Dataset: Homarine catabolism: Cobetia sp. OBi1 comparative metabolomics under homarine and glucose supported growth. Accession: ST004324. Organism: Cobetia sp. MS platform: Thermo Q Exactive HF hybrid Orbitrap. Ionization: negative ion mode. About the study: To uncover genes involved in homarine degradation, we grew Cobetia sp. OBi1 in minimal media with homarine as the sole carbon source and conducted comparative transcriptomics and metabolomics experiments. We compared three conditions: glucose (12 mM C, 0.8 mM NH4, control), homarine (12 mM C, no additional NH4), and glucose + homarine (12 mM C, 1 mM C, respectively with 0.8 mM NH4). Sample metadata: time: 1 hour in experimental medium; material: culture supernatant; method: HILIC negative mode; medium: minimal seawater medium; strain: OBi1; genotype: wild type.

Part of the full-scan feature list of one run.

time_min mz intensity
9.76 187.062 1.5e5
9.76 136.948 1.5e5
9.76 130.027 1.3e5
9.76 172.062 1.2e5
9.76 183.067 9.5e4
9.76 160.051 9.4e4
9.76 388.114 9.0e4
9.76 133.059 7.7e4
9.76 184.062 6.9e4
9.76 158.016 5.7e4
9.78 248.080 6.8e4
9.79 63.991 5.5e4
9.79 107.037 5.1e4
9.81 139.937 2.1e5
9.81 118.050 9.0e4
9.81 299.066 6.7e4
9.81 170.996 5.7e4
9.81 312.173 5.2e4
9.89 312.900 1.1e5
9.89 199.007 8.9e4
9.89 141.937 7.0e4
9.90 71.013 5.1e4
9.92 114.935 7.0e4
9.92 93.017 6.0e4
9.93 391.909 6.4e4
9.95 396.027 6.7e4
9.95 138.943 6.6e4
9.95 491.032 5.3e4
9.95 497.174 5.3e4
9.97 114.004 1.3e5
9.97 165.040 9.2e4
9.97 201.078 5.3e4
9.98 229.018 3.0e5
9.98 227.600 8.9e4
9.98 129.030 6.1e4
10.00 195.906 1.2e5
10.00 136.936 8.0e4
10.00 217.035 7.7e4
10.01 109.941 2.2e5
10.01 186.933 8.4e4
10.01 95.983 5.3e4
10.01 156.056 5.2e4
10.03 218.512 1.1e5
10.03 248.080 7.9e4
10.05 185.083 7.9e4
10.05 116.959 6.4e4
10.06 122.035 2.3e5
10.06 152.046 8.3e4
10.06 110.024 6.5e4
10.06 141.937 5.9e4
10.06 135.067 5.7e4
10.09 134.072 1.4e5
10.11 184.938 1.6e5
10.12 414.877 6.3e4
10.12 68.024 5.7e4
10.14 114.935 7.2e4
10.14 169.098 5.1e4
10.15 141.001 2.2e5
10.15 136.948 1.2e5
10.15 314.931 5.0e4
10.17 567.013 6.4e4
10.19 370.870 1.6e5
10.19 94.029 9.6e4
10.19 144.975 5.3e4
10.19 177.041 5.2e4
10.20 96.008 1.1e5
10.20 196.001 6.6e4
10.23 121.051 4.3e5
10.23 136.051 4.2e5
10.23 159.067 3.8e5
10.23 122.035 3.6e5
10.23 133.051 3.4e5
10.23 186.078 3.1e5
10.23 66.009 3.0e5
10.23 175.062 2.8e5
10.23 65.997 2.6e5
10.23 189.078 2.5e5
10.23 162.067 2.4e5
10.23 124.051 2.4e5
10.23 61.998 2.3e5
10.23 177.078 2.3e5
10.23 138.067 2.3e5
10.23 95.024 2.2e5
10.23 187.062 2.1e5
10.23 99.019 1.7e5
10.23 96.056 1.7e5
10.23 172.062 1.5e5
10.23 225.090 1.4e5
10.23 69.008 1.3e5
10.23 185.083 1.3e5
10.23 164.046 1.3e5
10.23 184.063 1.2e5
10.23 200.094 1.1e5
10.23 138.030 9.9e4
10.23 201.078 9.8e4
10.23 165.078 9.4e4
10.23 228.089 8.9e4
10.23 104.024 8.0e4
10.23 164.082 7.6e4
10.23 100.003 7.5e4
